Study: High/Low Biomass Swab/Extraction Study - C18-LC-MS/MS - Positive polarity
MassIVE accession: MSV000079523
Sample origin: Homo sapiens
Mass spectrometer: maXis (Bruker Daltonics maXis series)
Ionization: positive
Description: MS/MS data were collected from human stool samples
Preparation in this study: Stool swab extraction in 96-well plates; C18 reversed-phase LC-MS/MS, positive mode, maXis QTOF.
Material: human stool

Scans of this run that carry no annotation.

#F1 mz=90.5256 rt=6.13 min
78.988 ... 35.2
79.018 ... 100.0
88.022 ... 33.3
89.021 ... 69.2

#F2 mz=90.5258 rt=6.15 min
79.017 ... 100.0
88.024 ... 84.8
88.925 ... 10.0

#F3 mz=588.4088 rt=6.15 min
89.058 ... 6.2
133.085 ... 7.9
254.146 ... 4.6
365.133 ... 6.4
440.180 ... 4.4
560.413 ... 8.7
569.427 ... 8.8
570.427 ... 6.7
586.453 ... 22.9
588.408 ... 100.0

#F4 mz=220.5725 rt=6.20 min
105.033 ... 74.4
139.058 ... 32.5
160.990 ... 100.0
176.019 ... 30.5
179.000 ... 94.6
191.013 ... 50.7
192.064 ... 38.9
209.064 ... 87.7
210.057 ... 32.5
213.918 ... 31.0

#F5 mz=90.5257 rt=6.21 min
79.016 ... 50.0
87.506 ... 7.1
88.023 ... 100.0
90.526 ... 31.3

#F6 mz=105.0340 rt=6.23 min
77.039 ... 13.5
105.034 ... 100.0

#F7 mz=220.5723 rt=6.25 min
105.033 ... 100.0
106.037 ... 38.6
160.993 ... 32.4
163.075 ... 27.4
179.003 ... 39.4
197.017 ... 44.4
204.163 ... 24.5
209.064 ... 98.3
209.138 ... 34.0
210.132 ... 25.3

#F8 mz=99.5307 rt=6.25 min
96.508 ... 80.4
97.027 ... 100.0

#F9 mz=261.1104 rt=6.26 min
135.129 ... 42.4
168.009 ... 61.0
175.166 ... 66.9
182.122 ... 44.9
183.098 ... 40.7
184.094 ... 100.0
186.113 ... 61.0
210.022 ... 45.8
242.197 ... 43.2
245.227 ... 79.6

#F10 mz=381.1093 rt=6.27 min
82.945 ... 43.5
177.109 ... 100.0
271.057 ... 40.1
291.077 ... 41.5
313.204 ... 45.6
321.238 ... 42.2
337.207 ... 52.4
337.332 ... 43.5
360.243 ... 42.8
381.110 ... 49.7

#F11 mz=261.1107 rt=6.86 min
147.124 ... 11.8
162.925 ... 11.3
185.102 ... 13.7
203.172 ... 11.8
203.794 ... 10.4
207.809 ... 19.0
230.147 ... 10.7
232.142 ... 12.5
242.095 ... 15.1
261.114 ... 100.0

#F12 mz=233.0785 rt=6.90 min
87.047 ... 15.0
133.973 ... 17.3
172.099 ... 10.2
173.074 ... 12.5
184.980 ... 3.6
188.108 ... 11.2
193.013 ... 17.6
210.134 ... 10.9
217.108 ... 13.2
233.079 ... 100.0

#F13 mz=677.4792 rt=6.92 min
114.051 ... 2.8
243.154 ... 3.2
343.225 ... 4.5
423.272 ... 3.0
445.236 ... 8.0
534.669 ... 2.7
619.438 ... 3.0
674.530 ... 5.3
675.566 ... 2.7
677.478 ... 100.0

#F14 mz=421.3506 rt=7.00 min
89.063 ... 25.9
95.997 ... 26.6
162.977 ... 35.0
180.989 ... 100.0
237.050 ... 45.8
239.150 ... 29.6
293.115 ... 26.3
311.126 ... 29.3
349.175 ... 25.9
421.347 ... 54.5

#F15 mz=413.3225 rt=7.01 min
116.067 ... 4.1
227.186 ... 4.1
228.131 ... 4.4
259.100 ... 4.5
295.287 ... 4.1
370.201 ... 3.8
377.230 ... 4.3
394.325 ... 4.5
411.350 ... 4.4
413.325 ... 100.0

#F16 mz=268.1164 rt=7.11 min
101.062 ... 14.4
111.096 ... 19.7
121.105 ... 14.6
126.140 ... 14.9
186.114 ... 41.8
193.087 ... 17.1
211.204 ... 26.4
229.215 ... 100.0
247.229 ... 33.3
268.118 ... 54.2

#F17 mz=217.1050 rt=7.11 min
111.119 ... 43.2
126.977 ... 29.0
133.928 ... 27.2
135.087 ... 26.0
151.150 ... 29.6
158.085 ... 50.9
161.972 ... 29.6
183.097 ... 32.5
201.120 ... 31.4
217.106 ... 100.0

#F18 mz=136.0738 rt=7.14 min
107.082 ... 35.6
136.075 ... 100.0

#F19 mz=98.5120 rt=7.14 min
88.022 ... 100.0

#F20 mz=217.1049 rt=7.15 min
135.108 ... 45.0
151.152 ... 38.0
158.082 ... 35.7
174.958 ... 27.9
175.031 ... 34.9
177.100 ... 11.6
193.004 ... 27.1
199.123 ... 43.4
211.205 ... 54.2
217.103 ... 100.0

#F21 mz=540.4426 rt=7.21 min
117.091 ... 62.5
207.105 ... 41.9
244.178 ... 49.2
339.241 ... 38.5
384.287 ... 34.1
407.069 ... 48.0
497.275 ... 59.8
507.506 ... 34.1
523.418 ... 56.4
540.440 ... 100.0

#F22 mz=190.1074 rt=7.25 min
87.043 ... 38.4
93.042 ... 38.4
122.067 ... 48.8
130.090 ... 38.4
149.937 ... 36.0
156.085 ... 31.2
171.098 ... 36.8
173.106 ... 49.6
190.105 ... 100.0

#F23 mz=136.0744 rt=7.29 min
135.006 ... 14.5
135.064 ... 16.0
136.073 ... 100.0

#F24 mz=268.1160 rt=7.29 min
98.987 ... 27.2
107.051 ... 23.6
172.102 ... 47.6
186.114 ... 28.0
189.921 ... 24.8
211.228 ... 24.4
212.142 ... 24.0
229.217 ... 40.4
250.264 ... 26.0
268.116 ... 100.0

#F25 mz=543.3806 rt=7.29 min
99.085 ... 70.4
108.087 ... 44.1
157.106 ... 51.7
186.121 ... 100.0
215.145 ... 54.5
239.273 ... 49.0
244.166 ... 49.0
389.254 ... 62.7
445.275 ... 61.4
505.330 ... 51.0

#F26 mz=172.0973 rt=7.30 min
81.069 ... 65.1
87.046 ... 86.3
100.100 ... 7.6
114.092 ... 66.7
130.046 ... 19.7
135.117 ... 62.1
149.031 ... 100.0
153.957 ... 69.7
172.095 ... 77.2

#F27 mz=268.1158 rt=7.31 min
85.099 ... 29.0
97.098 ... 25.6
172.093 ... 57.0
176.875 ... 31.9
177.131 ... 31.9
186.112 ... 62.8
209.113 ... 26.6
212.142 ... 25.6
215.153 ... 30.5
268.114 ... 100.0

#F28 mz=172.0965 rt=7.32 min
87.041 ... 100.0
93.050 ... 57.8
114.090 ... 63.9
138.967 ... 18.1
153.957 ... 60.2
156.844 ... 75.9
172.094 ... 67.5

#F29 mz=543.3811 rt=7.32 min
115.077 ... 60.2
157.126 ... 62.8
186.123 ... 69.0
215.145 ... 59.3
271.156 ... 57.5
302.216 ... 62.8
337.100 ... 76.1
439.759 ... 60.2
447.284 ... 78.8
540.450 ... 100.0

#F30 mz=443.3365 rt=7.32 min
137.128 ... 34.1
201.086 ... 40.0
210.117 ... 47.4
213.088 ... 37.8
282.090 ... 34.8
333.328 ... 35.5
379.191 ... 43.7
389.166 ... 44.4
402.329 ... 61.5
443.336 ... 100.0
